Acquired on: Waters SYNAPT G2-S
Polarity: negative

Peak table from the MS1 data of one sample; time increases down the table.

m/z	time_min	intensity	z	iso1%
525.223	6.36	5.9e3	-	-
299.183	6.36	3.6e3	-	-
503.240	6.36	3.6e3	1	29
481.235	6.45	5.9e5	1	22
341.119	6.45	2.4e5	1	14
165.091	6.45	5.8e4	-	-
464.293	6.45	4.1e4	-	-
257.137	6.45	2.6e4	-	-
453.168	6.45	2.2e4	-	-
409.104	6.45	1.8e4	-	-
501.121	6.45	1.1e4	-	-
437.174	6.45	8.5e3	-	-
183.101	6.45	7.9e3	-	-
503.117	6.45	6.7e3	-	-
255.157	6.45	3.9e3	-	-
550.222	6.45	3.9e3	-	-
295.151	6.45	3.7e3	-	-
377.212	6.45	3.5e3	-	-
373.145	6.51	2.4e4	-	-
269.137	6.51	1.3e4	1	14
497.230	6.51	1.2e4	-	-
624.326	6.51	1.2e4	-	-
496.264	6.51	1.0e4	-	-
162.022	6.51	8.1e3	-	-
477.205	6.51	6.3e3	-	-
265.142	6.51	6.2e3	-	-
417.169	6.51	4.8e3	-	-
463.246	6.51	4.2e3	-	-
131.035	6.51	3.6e3	-	-
427.172	6.51	3.5e3	-	-
343.135	6.59	7.3e5	1	13
479.220	6.59	4.9e5	-	-
175.024	6.59	1.4e5	1	5
113.024	6.59	1.2e5	1	5
167.107	6.59	9.7e4	-	-
389.176	6.59	9.6e4	1	18
329.157	6.59	7.4e4	1	15
411.121	6.59	3.0e4	1	17
527.276	6.59	2.3e4	-	-
443.186	6.59	2.2e4	-	-
429.205	6.59	2.0e4	1	24
314.139	6.59	1.1e4	1	20
412.200	6.59	9.5e3	-	-
331.136	6.59	6.8e3	-	-
313.162	6.59	6.1e3	-	-
403.191	6.59	5.9e3	1	16
427.154	6.59	5.8e3	-	-
103.004	6.59	5.3e3	-	-
423.159	6.59	4.5e3	-	-
375.144	6.59	4.0e3	-	-
523.245	6.59	4.0e3	-	-
352.081	6.65	5.0e5	1	15
272.126	6.65	7.3e4	1	15
505.256	6.65	2.7e4	1	26
413.175	6.65	2.3e4	1	22
319.136	6.65	1.8e4	-	-
507.215	6.65	9.0e3	-	-
488.184	6.65	7.0e3	-	-
181.122	6.65	6.5e3	-	-
581.286	6.65	5.8e3	-	-
237.110	6.65	4.6e3	-	-
483.178	6.65	4.2e3	-	-
477.186	6.65	3.9e3	-	-
526.239	6.73	2.5e5	1	25
427.191	6.73	1.1e5	1	19
415.191	6.73	5.8e4	1	19
461.213	6.73	3.4e4	-	-
622.311	6.73	2.0e4	-	-
305.157	6.73	2.0e4	-	-
300.124	6.73	1.9e4	-	-
471.252	6.73	1.6e4	-	-
441.170	6.73	1.3e4	-	-
532.303	6.73	1.3e4	-	-
249.110	6.73	1.2e4	-	-
674.304	6.73	8.6e3	-	-
363.161	6.73	8.3e3	-	-
495.178	6.73	5.5e3	-	-
315.178	6.73	4.8e3	-	-
423.136	6.73	4.7e3	-	-
379.207	6.73	3.9e3	-	-
435.217	6.79	1.7e5	-	-
481.200	6.79	9.7e4	-	-
227.127	6.79	3.2e4	-	-
271.153	6.79	3.0e4	-	-
457.199	6.79	1.7e4	1	21
225.112	6.79	1.6e4	-	-
611.332	6.79	7.1e3	-	-
441.133	6.79	5.3e3	-	-
293.135	6.79	5.2e3	-	-
405.207	6.79	5.1e3	-	-
519.309	6.79	4.2e3	1	31
211.133	6.79	4.0e3	-	-
285.168	6.79	3.8e3	-	-
415.227	6.79	3.5e3	-	-
349.198	6.79	3.4e3	-	-
565.291	6.85	3.2e4	1	31
462.278	6.85	2.1e4	1	31
297.179	6.85	1.5e4	-	-
419.186	6.85	1.3e4	1	23
459.215	6.85	8.5e3	1	25
427.154	6.85	8.3e3	-	-
330.134	6.85	6.6e3	-	-
407.275	6.85	5.4e3	-	-
587.273	6.85	5.3e3	-	-
331.172	6.85	5.2e3	-	-
497.194	6.85	4.8e3	-	-
467.161	6.85	4.2e3	-	-
567.307	6.93	1.8e5	1	28
583.302	6.93	9.8e4	1	29
429.170	6.93	8.5e4	-	-
463.227	6.93	5.7e4	1	26
377.177	6.93	3.9e4	-	-
511.210	6.93	3.8e4	-	-
411.196	6.93	3.3e4	1	21
495.215	6.93	1.2e4	-	-
469.219	6.93	1.2e4	-	-
302.140	6.93	1.1e4	-	-
213.149	6.93	7.8e3	-	-
431.222	6.93	7.1e3	1	22
641.341	6.93	5.6e3	1	44
253.143	6.93	5.4e3	-	-
451.152	6.93	5.2e3	-	-
514.268	6.93	4.8e3	-	-
515.276	6.93	3.8e3	-	-
329.193	6.93	3.4e3	-	-
401.212	6.93	3.4e3	-	-
511.282	6.99	4.4e5	1	25
367.154	6.99	1.8e5	-	-
378.096	6.99	7.7e4	1	18
446.284	6.99	6.9e4	-	-
624.327	6.99	6.5e4	1	36
229.143	6.99	2.8e4	-	-
497.268	6.99	1.9e4	-	-
287.609	6.99	1.9e4	2	31
464.294	6.99	1.7e4	-	-
298.142	6.99	1.1e4	1	23
509.194	6.99	1.0e4	-	-
441.205	6.99	7.4e3	1	22
251.126	6.99	6.9e3	-	-
413.137	6.99	5.8e3	-	-
238.076	6.99	4.3e3	-	-
331.209	6.99	3.6e3	-	-
457.216	7.07	1.1e6	-	-
417.207	7.07	2.3e5	1	18
528.254	7.07	1.9e5	1	27
345.151	7.07	9.3e4	-	-
267.121	7.07	7.4e4	-	-
193.034	7.07	4.4e4	1	6
627.363	7.07	3.0e4	1	35
461.232	7.07	2.6e4	1	20
493.195	7.07	2.0e4	-	-
509.230	7.07	1.9e4	1	32
369.151	7.07	1.8e4	-	-
391.192	7.07	1.8e4	-	-
487.246	7.07	1.3e4	1	24
169.123	7.07	1.2e4	-	-
419.219	7.07	1.2e4	1	10
625.346	7.07	5.3e3	-	-
399.179	7.07	3.6e3	-	-
465.242	7.13	1.4e6	1	23
413.212	7.13	1.2e5	1	20
533.227	7.13	5.8e4	-	-
455.221	7.13	2.8e4	-	-
425.175	7.13	4.9e3	-	-
245.065	7.13	4.2e3	2	26
369.168	7.22	8.1e5	1	18
509.265	7.22	5.8e4	-	-
448.298	7.22	4.3e4	1	30
607.335	7.22	2.7e4	1	35
439.189	7.22	1.6e4	1	27
304.155	7.22	1.0e4	-	-
301.161	7.22	4.6e3	-	-
485.230	7.22	3.4e3	-	-
471.233	7.28	6.7e4	1	25
511.245	7.28	3.2e4	-	-
553.289	7.28	2.3e4	-	-
410.193	7.28	2.1e4	-	-
563.272	7.28	2.0e4	-	-
224.060	7.28	1.3e4	2	21
443.221	7.28	8.5e3	1	28
445.199	7.28	7.2e3	1	20
185.117	7.28	3.8e3	-	-
353.228	7.28	3.7e3	1	27
347.166	7.28	3.7e3	-	-
597.351	7.28	3.4e3	-	-
333.187	7.28	3.4e3	-	-
446.283	7.33	1.1e6	1	25
514.268	7.33	7.9e4	1	30
499.281	7.33	8.7e3	1	34
489.261	7.42	5.4e4	1	23
567.305	7.42	2.0e4	1	32
359.166	7.42	1.1e4	1	16
611.366	7.42	9.0e3	-	-
265.141	7.42	4.8e3	-	-
589.287	7.42	4.3e3	-	-
427.151	7.42	4.1e3	-	-
255.157	7.42	3.5e3	1	13
395.201	7.47	6.1e4	1	20
453.204	7.47	7.9e3	-	-
243.158	7.47	7.8e3	-	-
